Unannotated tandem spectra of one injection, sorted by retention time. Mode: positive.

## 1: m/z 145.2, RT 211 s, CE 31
85.1[100]
86.1[6]
99.1[4]
103.2[5]
127.1[49]

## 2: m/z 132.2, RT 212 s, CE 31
86.1[100]

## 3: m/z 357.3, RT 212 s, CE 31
295.5[2]
326.1[1]
340.2[89]
341.3[1]
348.6[100]

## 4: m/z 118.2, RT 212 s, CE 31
72.1[100]

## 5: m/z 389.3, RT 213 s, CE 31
312.2[10]
313.3[100]
314.2[18]
324.4[6]
325.2[44]
326.3[12]
343.2[17]
370.3[7]
371.2[78]
372.2[20]

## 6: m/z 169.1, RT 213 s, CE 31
107.1[7]
109.2[5]
123.2[11]
125.1[3]
137.0[20]
140.3[5]
141.1[39]
150.1[40]
151.1[100]
152.1[5]

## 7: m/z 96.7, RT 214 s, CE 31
55.3[16]
56.2[3]
68.0[26]
69.1[100]
79.1[47]

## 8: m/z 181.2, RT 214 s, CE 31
132.3[4]
133.1[58]
134.1[100]
135.1[24]
136.2[2]
149.0[9]
160.9[2]
162.0[4]
163.1[2]

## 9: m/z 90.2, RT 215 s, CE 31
57.3[2]
59.4[2]
60.3[1]
61.1[11]
61.9[100]
72.0[94]
73.1[6]
90.2[3]

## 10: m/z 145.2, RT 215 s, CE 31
85.1[100]
86.2[6]
98.2[1]
99.2[4]
103.1[5]
127.0[56]

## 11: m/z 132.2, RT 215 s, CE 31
86.1[100]

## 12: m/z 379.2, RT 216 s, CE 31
229.6[1]
245.2[1]
273.6[3]
295.5[1]
317.6[1]
360.3[1]
362.2[94]
362.8[2]
370.7[100]

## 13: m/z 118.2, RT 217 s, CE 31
72.1[100]
100.1[2]

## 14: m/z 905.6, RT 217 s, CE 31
815.6[92]
816.5[57]
838.2[67]
842.2[56]
851.9[55]
870.0[100]
875.2[47]
887.4[62]
889.5[55]
891.5[63]

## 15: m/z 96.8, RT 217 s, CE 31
55.0[43]
67.1[14]
68.2[23]
69.1[100]
70.2[4]
79.1[60]
96.9[3]

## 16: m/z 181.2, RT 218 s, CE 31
132.3[4]
133.2[60]
134.1[100]
135.1[23]
136.2[2]
149.0[10]
161.1[2]
162.0[3]
163.1[2]

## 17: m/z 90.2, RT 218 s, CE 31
57.4[2]
59.1[1]
60.0[1]
60.7[14]
61.5[58]
62.2[58]
72.1[100]
73.3[13]
90.2[3]

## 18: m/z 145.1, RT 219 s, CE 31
85.1[100]
86.1[7]
98.1[1]
99.1[4]
101.1[1]
103.1[5]
127.1[53]

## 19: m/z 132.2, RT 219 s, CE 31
86.1[100]

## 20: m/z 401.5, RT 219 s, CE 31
229.7[1]
251.7[2]
273.6[2]
295.5[2]
339.7[1]
384.3[65]
392.7[100]

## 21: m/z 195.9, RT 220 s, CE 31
137.1[2]
138.2[2]
149.1[2]
151.1[3]
154.2[4]
163.9[100]
168.2[2]
177.1[6]
178.1[13]
179.0[2]

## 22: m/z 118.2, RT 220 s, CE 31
72.1[100]
100.0[2]

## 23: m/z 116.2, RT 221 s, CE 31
70.1[100]
84.0[6]
88.1[1]
97.1[1]
98.1[1]
116.1[1]

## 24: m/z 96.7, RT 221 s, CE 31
55.2[54]
67.9[15]
69.1[100]
79.1[69]
82.2[5]
97.1[32]

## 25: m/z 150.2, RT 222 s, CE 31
107.2[11]
121.3[2]
122.1[11]
123.2[13]
130.2[10]
131.1[72]
132.1[100]
133.1[28]
148.1[1]
150.2[20]

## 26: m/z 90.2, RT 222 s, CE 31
58.1[3]
60.1[1]
61.2[41]
62.0[85]
72.1[100]
73.0[5]
90.2[1]

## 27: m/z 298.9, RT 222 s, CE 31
150.1[100]

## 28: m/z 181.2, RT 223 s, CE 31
132.3[4]
133.2[61]
134.1[100]
135.1[23]
136.1[1]
149.0[4]
161.0[2]
162.0[4]
163.0[3]
164.1[2]

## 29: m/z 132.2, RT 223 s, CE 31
86.1[100]
132.2[1]

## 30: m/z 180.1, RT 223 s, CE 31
119.1[2]
121.2[3]
132.2[13]
133.1[56]
134.2[61]
135.1[10]
152.1[3]
161.1[24]
162.3[12]
163.1[100]

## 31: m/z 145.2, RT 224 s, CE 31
85.1[100]
86.1[7]
98.2[1]
99.1[4]
103.1[5]
127.1[51]

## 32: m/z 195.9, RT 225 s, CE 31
137.1[3]
149.2[4]
150.2[3]
151.0[3]
154.2[5]
163.9[100]
167.1[3]
177.1[9]
178.1[11]
179.2[9]

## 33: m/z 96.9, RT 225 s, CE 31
55.1[22]
67.1[7]
68.1[3]
69.2[100]
78.2[3]
79.1[19]
82.2[6]
97.1[4]

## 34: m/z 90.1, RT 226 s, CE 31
58.3[1]
59.2[2]
60.4[9]
61.2[15]
62.0[83]
72.1[100]
73.1[4]
90.2[2]

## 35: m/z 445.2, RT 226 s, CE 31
207.5[2]
229.6[4]
251.5[7]
273.4[8]
295.4[7]
392.7[2]
414.7[4]
428.2[100]
428.8[7]
436.7[33]

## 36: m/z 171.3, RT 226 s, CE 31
72.1[13]
89.1[100]
90.2[2]
124.1[2]
139.0[1]
152.2[1]
153.1[4]

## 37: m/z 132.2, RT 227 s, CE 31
86.1[100]

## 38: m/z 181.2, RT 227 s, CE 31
132.3[5]
133.2[62]
134.1[100]
135.1[24]
136.1[2]
149.0[12]
161.1[2]
162.1[3]
163.1[3]

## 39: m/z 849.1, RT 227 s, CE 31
579.2[39]
633.2[48]
642.1[71]
689.3[42]
690.2[47]
698.7[100]
707.2[76]
708.3[22]
767.3[57]
837.0[45]

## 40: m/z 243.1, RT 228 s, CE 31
172.1[100]
173.1[10]
198.1[72]
199.3[13]
200.1[62]
201.1[9]
216.1[14]
226.0[26]
227.1[4]
243.1[16]

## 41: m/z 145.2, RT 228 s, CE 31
85.1[100]
86.2[6]
98.2[2]
99.1[5]
101.0[2]
103.1[5]
127.0[58]

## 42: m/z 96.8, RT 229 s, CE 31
55.1[85]
67.3[11]
68.5[93]
69.2[100]
78.1[8]
78.9[62]
82.4[11]

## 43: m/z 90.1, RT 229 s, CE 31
57.1[2]
58.1[3]
61.4[32]
62.0[78]
72.1[100]
73.2[3]
90.2[2]

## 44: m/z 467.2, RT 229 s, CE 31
221.1[4]
229.6[6]
251.6[9]
273.5[8]
295.5[7]
317.5[5]
414.7[4]
436.7[5]
450.2[100]
458.7[25]

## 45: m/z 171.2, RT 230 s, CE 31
72.2[11]
89.1[100]
90.1[1]
124.1[3]
125.1[4]
135.1[2]
143.1[1]
152.1[1]
153.1[5]

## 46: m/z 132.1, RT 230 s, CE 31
86.1[100]
113.1[1]

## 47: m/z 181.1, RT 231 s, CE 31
133.1[63]
134.1[100]
135.1[24]
136.2[2]
138.2[2]
149.0[11]
161.0[3]
162.0[3]
163.1[4]

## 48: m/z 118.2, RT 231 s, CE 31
72.1[100]
100.1[2]
101.0[1]

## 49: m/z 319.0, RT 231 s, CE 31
141.2[26]
188.2[23]
263.1[16]
272.2[61]
273.2[20]
276.1[16]
286.2[21]
287.3[15]
300.0[100]
301.3[80]

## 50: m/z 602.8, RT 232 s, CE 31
272.0[16]
300.2[23]
301.1[69]
302.2[100]
303.2[41]
558.5[18]
571.6[19]
583.3[34]
584.3[16]
585.3[47]

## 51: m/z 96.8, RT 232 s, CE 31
54.9[19]
67.3[16]
69.1[100]
78.2[14]
79.1[99]

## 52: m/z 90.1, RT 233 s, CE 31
58.4[1]
59.8[5]
60.9[14]
61.8[90]
72.1[100]
73.2[6]
75.5[2]

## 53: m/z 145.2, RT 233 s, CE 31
85.1[100]
86.1[7]
99.2[4]
103.1[5]
126.2[1]
127.1[53]

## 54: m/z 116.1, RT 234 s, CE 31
70.1[100]
84.1[6]
87.4[1]
88.2[1]
97.0[2]
98.1[1]
116.2[2]

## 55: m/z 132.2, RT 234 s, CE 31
86.1[100]

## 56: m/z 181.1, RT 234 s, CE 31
132.3[4]
133.2[63]
134.1[100]
135.1[23]
136.2[2]
138.2[1]
149.0[14]
161.1[2]
162.0[3]
163.1[3]

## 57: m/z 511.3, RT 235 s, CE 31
177.1[5]
221.1[8]
229.6[12]
251.6[14]
273.5[16]
295.5[11]
317.5[8]
458.7[9]
480.9[13]
494.2[100]

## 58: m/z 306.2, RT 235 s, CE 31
146.1[3]
201.1[5]
228.1[6]
242.1[5]
244.1[1]
260.1[10]
261.2[1]
270.0[3]
288.1[100]
289.1[12]

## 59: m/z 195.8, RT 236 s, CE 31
135.2[5]
149.1[5]
150.1[9]
151.1[4]
154.1[6]
163.2[36]
164.0[100]
177.1[16]
178.1[14]
179.0[4]

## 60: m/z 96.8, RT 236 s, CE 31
55.3[14]
57.0[14]
68.2[6]
69.2[100]
79.1[77]
80.0[8]

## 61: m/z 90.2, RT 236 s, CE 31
59.3[2]
60.6[6]
61.8[100]
72.1[94]
73.2[4]
90.2[6]

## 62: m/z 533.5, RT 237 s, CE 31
177.1[7]
221.1[11]
229.5[16]
251.8[19]
273.6[19]
295.6[14]
317.5[8]
480.8[14]
502.8[15]
516.2[100]

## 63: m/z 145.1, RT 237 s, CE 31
85.1[100]
86.1[6]
98.3[1]
99.1[5]
101.0[1]
103.2[5]
127.1[56]

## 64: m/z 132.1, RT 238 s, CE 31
86.2[100]
113.1[1]

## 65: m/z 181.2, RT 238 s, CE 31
133.1[62]
134.1[100]
135.1[21]
136.1[1]
138.1[1]
149.0[15]
152.1[1]
160.9[2]
162.1[4]
163.1[5]

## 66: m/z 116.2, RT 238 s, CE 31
70.1[100]
71.1[1]
84.0[5]
88.2[2]
116.1[1]

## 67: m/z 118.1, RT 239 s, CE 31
72.1[100]
90.1[1]
100.1[2]

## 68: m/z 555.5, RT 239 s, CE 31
221.0[14]
229.5[15]
251.6[25]
273.5[24]
295.4[17]
317.6[9]
502.7[17]
524.9[19]
537.7[15]
538.4[100]

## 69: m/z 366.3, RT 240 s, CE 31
229.2[2]
246.2[2]
264.2[9]
265.3[2]
292.2[5]
293.3[7]
305.2[5]
320.3[100]
321.3[20]
322.3[8]

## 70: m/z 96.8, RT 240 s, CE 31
55.1[36]
69.2[96]
79.1[100]
96.9[30]

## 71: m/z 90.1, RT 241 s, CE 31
56.9[2]
59.4[1]
60.6[7]
61.9[81]
72.2[100]
73.2[2]
90.1[3]

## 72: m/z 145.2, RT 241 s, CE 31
85.1[100]
86.1[6]
99.1[4]
101.0[1]
103.2[4]
127.0[56]

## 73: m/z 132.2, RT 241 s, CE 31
86.1[100]
113.1[1]

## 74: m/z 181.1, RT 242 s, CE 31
132.2[4]
133.1[60]
134.1[100]
135.1[23]
136.1[2]
138.2[1]
149.0[17]
161.0[2]
162.0[4]
163.1[4]

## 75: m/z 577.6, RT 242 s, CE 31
221.1[18]
229.6[18]
251.6[22]
265.0[11]
273.6[24]
295.6[21]
317.6[11]
524.8[23]
546.9[24]
560.3[100]

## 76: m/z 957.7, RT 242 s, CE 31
538.1[67]
637.2[100]
693.7[37]
889.2[47]
907.2[64]
922.1[59]
939.5[63]
940.7[55]
941.5[39]
943.4[60]

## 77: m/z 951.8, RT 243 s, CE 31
538.0[57]
628.0[31]
637.0[100]
693.5[47]
725.3[20]
790.9[53]
889.8[17]
898.2[25]
907.3[49]
912.3[20]

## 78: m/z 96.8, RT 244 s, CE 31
55.2[100]
68.3[70]
69.2[80]
79.2[92]

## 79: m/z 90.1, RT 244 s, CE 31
58.9[2]
60.8[7]
61.8[89]
72.1[100]
73.2[8]
90.1[5]

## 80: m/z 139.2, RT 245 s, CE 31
69.1[100]
70.1[3]
83.1[9]
93.2[2]
95.1[5]
97.1[5]
107.1[2]
121.1[23]
122.1[2]
139.1[4]

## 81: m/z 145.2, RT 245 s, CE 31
85.1[100]
86.1[6]
98.3[1]
99.1[3]
101.0[1]
103.1[5]
127.0[56]

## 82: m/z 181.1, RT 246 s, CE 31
132.3[5]
133.2[66]
134.1[100]
135.1[22]
136.2[2]
149.1[17]
161.0[2]
162.1[3]
163.1[3]
164.1[1]

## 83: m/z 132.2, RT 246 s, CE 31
86.2[100]

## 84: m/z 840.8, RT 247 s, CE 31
538.0[90]
579.2[19]
624.4[14]
628.2[24]
637.1[100]
690.2[11]
693.6[24]
707.2[42]
723.4[12]
829.1[32]

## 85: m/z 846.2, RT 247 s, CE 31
538.0[49]
636.9[41]
800.8[39]
818.8[34]
826.7[35]
828.5[34]
829.4[65]
830.3[100]
832.4[43]
834.3[33]

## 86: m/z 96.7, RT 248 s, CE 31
55.3[54]
67.2[19]
67.9[9]
69.2[100]
79.1[60]

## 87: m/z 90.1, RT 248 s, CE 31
57.9[2]
60.5[10]
61.4[45]
62.1[70]
72.0[100]
73.2[6]
90.0[3]

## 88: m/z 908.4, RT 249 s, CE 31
538.1[20]
579.2[8]
636.9[18]
637.5[8]
707.2[21]
738.5[30]
794.8[20]
795.6[8]
834.6[53]
840.5[100]

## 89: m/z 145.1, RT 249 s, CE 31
85.1[100]
86.1[7]
98.1[1]
99.1[5]
101.0[1]
103.2[6]
127.0[60]

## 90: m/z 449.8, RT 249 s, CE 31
229.5[1]
320.5[2]
349.7[1]
431.3[2]
432.2[3]
433.3[1]
438.3[100]

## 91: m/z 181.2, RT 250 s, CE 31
132.2[4]
133.2[61]
134.1[100]
135.1[22]
136.1[2]
149.0[12]
160.9[3]
162.1[3]
163.1[3]
164.1[1]

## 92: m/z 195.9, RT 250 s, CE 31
134.2[6]
135.1[3]
137.1[3]
151.2[3]
154.2[6]
163.3[15]
164.0[100]
177.1[10]
178.1[10]
179.0[4]

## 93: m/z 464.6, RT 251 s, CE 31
221.1[1]
229.5[1]
251.6[2]
273.6[1]
295.7[1]
305.9[1]
335.2[2]
364.6[2]
423.8[1]
453.0[100]

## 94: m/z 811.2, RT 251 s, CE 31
495.0[16]
643.4[6]
681.0[8]
745.0[6]
745.6[100]
746.7[8]
779.8[5]
795.7[6]
797.4[8]
799.7[6]

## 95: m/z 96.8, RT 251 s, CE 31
53.2[4]
55.1[12]
67.2[8]
68.2[11]
69.1[100]
79.1[53]

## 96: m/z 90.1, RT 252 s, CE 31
58.3[2]
59.1[2]
60.7[9]
61.8[86]
72.0[100]
73.1[4]
90.1[3]

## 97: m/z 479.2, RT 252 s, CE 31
221.2[1]
229.6[2]
251.6[2]
273.6[1]
305.8[2]
320.6[2]
349.9[2]
438.1[1]
453.0[1]
467.7[100]

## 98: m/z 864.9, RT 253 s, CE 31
538.1[99]
579.2[14]
628.1[28]
636.9[100]
637.6[61]
660.4[10]
707.2[41]
708.2[10]
759.5[11]
853.1[30]

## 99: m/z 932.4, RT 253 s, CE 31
538.1[21]
579.2[6]
636.9[29]
707.2[17]
738.4[26]
739.0[17]
795.2[8]
858.7[38]
864.6[100]
865.6[8]

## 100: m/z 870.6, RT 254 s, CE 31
582.3[11]
740.2[21]
762.7[14]
767.0[100]
791.7[21]
818.1[12]
837.1[28]
842.5[17]
856.9[15]
858.9[13]

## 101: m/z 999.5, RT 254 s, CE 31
501.1[3]
803.5[3]
876.0[10]
917.9[15]
924.0[3]
932.5[54]
934.5[8]
935.7[4]
949.7[22]
955.5[100]

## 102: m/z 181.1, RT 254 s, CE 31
132.2[4]
133.2[63]
134.1[100]
135.1[23]
136.2[2]
149.1[16]
160.9[3]
162.0[4]
163.1[3]
164.2[1]

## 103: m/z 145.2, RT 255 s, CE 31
85.1[100]
86.1[6]
98.1[1]
99.1[4]
101.0[1]
103.1[5]
127.1[52]

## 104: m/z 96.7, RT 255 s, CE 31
55.1[69]
67.1[10]
68.0[18]
69.2[100]
79.2[79]
81.1[11]
96.8[20]

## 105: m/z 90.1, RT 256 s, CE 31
57.3[2]
58.3[2]
59.3[2]
61.3[29]
62.0[64]
72.1[100]
73.1[4]
90.1[3]

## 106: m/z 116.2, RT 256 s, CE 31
70.1[100]
71.2[1]
84.1[7]
85.1[2]
88.2[1]
116.1[1]

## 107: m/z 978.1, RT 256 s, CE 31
917.2[49]
932.1[51]
934.6[41]
942.9[45]
948.3[52]
949.4[44]
959.1[100]
960.1[47]
961.2[52]
967.6[45]

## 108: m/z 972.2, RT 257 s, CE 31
501.3[7]
889.9[36]
891.0[24]
921.5[21]
927.4[100]
928.2[31]
934.6[13]
935.9[7]
954.5[7]
957.1[5]

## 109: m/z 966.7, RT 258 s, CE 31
501.2[5]
806.5[5]
826.5[9]
879.0[5]
883.0[43]
884.9[9]
916.7[21]
922.6[100]
934.6[7]
935.8[4]

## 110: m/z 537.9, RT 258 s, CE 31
251.5[6]
273.7[5]
320.6[5]
335.2[6]
349.8[5]
364.4[5]
496.7[5]
517.3[5]
520.3[5]
526.3[100]

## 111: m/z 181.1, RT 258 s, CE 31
121.1[2]
132.1[3]
133.2[63]
134.1[100]
135.1[36]
145.1[2]
149.0[21]
160.9[2]
162.0[4]
163.1[15]

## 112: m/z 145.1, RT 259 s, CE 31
85.1[100]
86.1[6]
98.2[2]
99.1[5]
101.1[1]
103.1[5]
127.0[60]

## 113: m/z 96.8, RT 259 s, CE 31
55.2[100]
69.1[88]
79.0[4]

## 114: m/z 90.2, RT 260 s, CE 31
58.4[1]
59.5[2]
60.2[2]
61.0[7]
61.9[88]
72.0[100]
73.1[3]
90.1[5]

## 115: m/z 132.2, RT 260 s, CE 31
86.1[100]
104.1[1]
113.1[1]
114.1[1]

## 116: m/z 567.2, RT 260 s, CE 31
221.3[7]
251.5[7]
273.5[6]
295.5[7]
305.7[8]
320.5[8]
335.0[7]
532.2[9]
549.5[6]
555.7[100]

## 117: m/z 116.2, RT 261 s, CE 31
70.1[100]
71.2[1]
84.0[7]
85.1[1]
88.1[1]
98.1[1]
116.2[1]

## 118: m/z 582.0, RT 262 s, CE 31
221.1[9]
273.6[10]
305.9[11]
320.6[13]
335.3[12]
349.7[10]
364.4[9]
546.7[13]
561.6[11]
570.4[100]

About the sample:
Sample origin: Rattus norvegicus
Acquired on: Thermo Q Exactive Orbitrap
Method: positive mode, reversed phase C18-PFP
Material: brain tissue
Sample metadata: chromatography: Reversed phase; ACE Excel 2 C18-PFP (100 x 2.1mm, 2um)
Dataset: Cocaine administration and withdrawal
